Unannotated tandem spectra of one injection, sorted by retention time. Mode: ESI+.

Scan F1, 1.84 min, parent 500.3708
57.032 37
59.047 33
117.091 53
121.065 30
141.074 26
173.122 23
175.129 69
483.348 89
484.350 63
500.372 100

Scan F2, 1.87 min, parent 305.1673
87.044 100
88.044 12
89.046 9
121.065 9
155.085 5
232.028 9
232.136 7
233.111 6
271.172 5
290.212 3

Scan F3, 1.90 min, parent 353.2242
73.046 5
85.062 5
123.117 3
169.008 11
195.085 4
226.110 3
311.964 4
318.234 3
335.221 7
353.227 100

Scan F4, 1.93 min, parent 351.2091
149.092 5
224.098 2
225.109 85
226.113 10
335.216 5
351.214 100

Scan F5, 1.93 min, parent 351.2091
121.096 100
134.065 5
147.065 62
148.069 45
189.081 60
191.107 74
245.074 21

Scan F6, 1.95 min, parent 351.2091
107.961 15
195.099 8
209.113 23
223.112 7
225.109 100
237.113 55
238.105 16
335.169 16
335.226 13
336.218 27

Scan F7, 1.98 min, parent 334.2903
56.009 20
57.029 32
74.015 32
86.014 40
88.028 36
104.022 18
166.052 28
242.193 100
286.219 38
317.240 16

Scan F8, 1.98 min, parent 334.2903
56.010 20
57.029 24
58.026 12
72.035 15
88.029 100
104.024 5
132.052 11
162.058 18
227.188 9
286.217 4

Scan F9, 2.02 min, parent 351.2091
195.036 100
213.046 67
221.081 29
225.057 84
333.131 40
333.153 83
334.155 37

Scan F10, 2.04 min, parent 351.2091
173.003 86
179.075 40
217.024 100
231.047 65
283.072 25
291.117 39
325.263 66
333.147 14
335.366 11

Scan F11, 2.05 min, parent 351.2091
91.004 59
95.036 100
136.060 29
159.920 23
195.029 49
239.027 5

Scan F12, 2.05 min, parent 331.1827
203.008 90
277.042 100

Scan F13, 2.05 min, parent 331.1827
179.033 21
195.040 100
196.044 21
200.076 31
203.004 33
209.044 20
252.217 21
253.080 15
261.064 17
315.132 62

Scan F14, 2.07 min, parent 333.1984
99.031 2
261.150 4
305.223 1
331.664 1
333.202 100

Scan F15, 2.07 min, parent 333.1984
139.069 36
143.104 2
242.241 12
261.152 17
274.190 22
288.195 3
289.089 22
316.224 4
333.203 100

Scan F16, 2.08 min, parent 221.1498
71.087 65
79.054 90
81.032 71
81.067 100
93.080 68
97.065 30
119.082 35
135.077 48
135.113 49
159.115 60

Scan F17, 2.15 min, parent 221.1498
53.036 100
55.016 42
65.035 15
67.052 31
79.051 13
81.032 14
85.063 14
91.050 13
95.047 16
106.074 15

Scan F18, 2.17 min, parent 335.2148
124.050 3
139.043 3
179.052 3
215.184 3
224.236 3
235.051 2
236.156 3
318.128 2
319.055 3
335.218 100

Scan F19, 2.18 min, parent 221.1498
53.037 100
67.053 77
68.058 39
81.032 68
81.068 50
82.037 26
83.046 30
94.042 72
140.047 32
142.941 34

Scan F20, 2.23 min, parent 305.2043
149.136 100
165.086 35
165.101 24
232.086 48
289.186 58
291.230 58

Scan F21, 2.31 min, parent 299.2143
60.042 7
228.230 17
246.240 18
259.166 3
283.270 5
299.219 100

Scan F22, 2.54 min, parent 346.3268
56.066 16
57.088 31
58.082 10
59.086 4
71.104 8
74.077 8
88.095 100
118.107 16
298.331 7
299.335 8

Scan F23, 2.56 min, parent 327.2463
226.253 100

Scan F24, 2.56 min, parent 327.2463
88.077 8
89.063 3
143.072 4
179.084 8
214.865 1
256.262 3
274.280 3
282.325 5
310.306 3
327.251 100

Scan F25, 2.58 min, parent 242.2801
55.056 25
57.068 100
59.047 39
91.051 37
107.085 9

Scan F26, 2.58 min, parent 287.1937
57.068 2
59.047 4
83.048 3
127.110 2
187.073 2
243.170 2
255.176 1
260.040 3
273.069 4
287.197 100

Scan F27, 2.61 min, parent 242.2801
57.068 100
58.073 54
83.046 12
85.103 40
112.074 8
159.079 35

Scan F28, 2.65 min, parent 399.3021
55.013 1
283.255 2
321.321 1
399.308 100

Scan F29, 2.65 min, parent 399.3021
57.070 100
69.072 31
83.082 46
85.098 32
90.975 32
95.082 46
117.068 37
129.014 27
283.273 49
283.307 49

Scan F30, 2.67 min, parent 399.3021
129.017 2
139.004 4
145.102 2
174.117 1
227.147 2
237.129 2
283.260 8
347.117 2
359.297 3
399.308 100

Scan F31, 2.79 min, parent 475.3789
69.069 4
111.115 10
194.115 100
195.117 12
206.149 4
243.127 3
279.062 25
280.065 6
363.175 4
389.174 6

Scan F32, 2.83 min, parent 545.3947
100.081 26
109.099 13
171.119 16
181.084 18
200.169 29
216.171 24
319.124 16
412.293 13
503.343 21
545.395 100

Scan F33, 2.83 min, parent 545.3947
59.057 21
120.078 12
195.056 20
202.077 19
210.184 13
264.150 18
290.287 17
386.160 13
443.312 23
545.395 100

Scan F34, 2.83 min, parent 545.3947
64.976 24
69.071 30
163.144 24
178.035 24
222.180 20
250.172 22
252.156 44
268.302 20
484.368 27
545.396 100

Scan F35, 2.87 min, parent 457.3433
95.089 21
119.048 33
123.044 100
130.085 44
139.131 33
145.077 23
148.041 45
148.114 31
218.150 30
246.147 23

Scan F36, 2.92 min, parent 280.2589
84.089 33
95.082 48
110.103 27
128.105 38
150.134 35
245.221 30
248.992 29
263.236 80
264.242 40
280.261 100

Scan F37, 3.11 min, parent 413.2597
64.977 10
87.047 46
171.006 72
172.009 17
189.011 10
301.149 100
302.149 51
361.179 19

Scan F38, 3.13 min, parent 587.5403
586.522 1
587.549 100
587.659 1
587.760 1

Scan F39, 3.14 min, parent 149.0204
65.040 15
67.054 19
109.100 11
121.025 8
122.039 6
149.022 100

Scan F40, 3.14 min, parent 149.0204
55.052 38
65.040 32
93.034 43
93.069 31
149.023 100

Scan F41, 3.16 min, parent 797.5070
117.088 6
192.160 4
219.172 9
367.757 10
431.327 11
462.814 4
490.917 3
519.298 3
746.553 3
797.511 100

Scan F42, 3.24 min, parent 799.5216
97.061 1
125.132 1
191.174 1
203.127 1
423.394 1
519.288 1
520.295 1
521.298 1
795.305 1
799.531 100

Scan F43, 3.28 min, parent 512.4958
88.077 6
256.250 4
269.237 4
283.263 4
311.283 2
419.982 2
509.866 1
510.467 2
512.502 100

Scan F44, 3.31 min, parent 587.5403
584.009 1
587.547 100

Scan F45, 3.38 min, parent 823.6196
365.330 1
378.207 3
567.906 1
569.437 1
750.106 1
758.887 1
822.020 1
823.631 100

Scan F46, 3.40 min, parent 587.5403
302.206 2
587.544 100

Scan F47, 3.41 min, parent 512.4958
57.067 4
88.078 4
123.117 4
146.061 3
178.114 3
256.261 24
257.263 4
283.259 21
311.303 4
512.502 100

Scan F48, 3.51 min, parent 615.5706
59.048 2
71.049 2
150.131 1
252.162 1
273.210 1
280.198 2
329.300 1
334.310 2
376.249 2
615.577 100

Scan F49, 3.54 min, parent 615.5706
60.052 40
301.267 42
304.972 76
336.247 65
360.306 100
365.795 67
600.435 41
606.939 64
612.407 99
613.768 52

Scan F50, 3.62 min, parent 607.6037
69.068 25
86.096 26
103.119 19
341.350 67
352.354 34
369.387 100
370.387 19
593.545 32
605.446 47
605.765 17

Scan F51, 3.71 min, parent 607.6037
283.262 14
304.972 11
324.327 19
341.353 17
352.351 23
355.062 29
369.380 29
495.264 23
551.326 28
607.612 100

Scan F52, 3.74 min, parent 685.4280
685.438 100

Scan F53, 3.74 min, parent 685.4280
685.437 100
685.752 1

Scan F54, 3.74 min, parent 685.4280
685.438 100
685.685 1

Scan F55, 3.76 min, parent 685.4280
685.438 100

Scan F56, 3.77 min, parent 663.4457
57.070 11
327.078 10
383.143 13
439.201 44
440.206 10
495.267 100
496.268 33
497.271 7
551.327 16
552.332 8

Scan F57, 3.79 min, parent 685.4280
685.437 100

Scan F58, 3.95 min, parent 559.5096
556.646 1
559.516 100

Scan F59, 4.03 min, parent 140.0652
53.001 49
55.055 30
55.935 23
57.941 39
59.072 31
72.938 100
81.054 97
94.913 27
96.079 43
126.051 64

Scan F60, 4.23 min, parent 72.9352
55.935 100
56.340 5

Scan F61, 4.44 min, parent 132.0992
53.939 3
58.065 100
59.073 52
60.083 31
73.031 11
74.036 4
77.037 19
107.049 10
117.056 5
132.102 87

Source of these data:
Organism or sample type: Antarctic bacteria
Mass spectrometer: Agilent QTOF
Run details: medium: ISP4; treatment: sodium nitroprusside (SNP)
Project: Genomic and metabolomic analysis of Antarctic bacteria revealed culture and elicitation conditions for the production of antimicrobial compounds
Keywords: Metabolome, Antarctic, Bacteria
Repository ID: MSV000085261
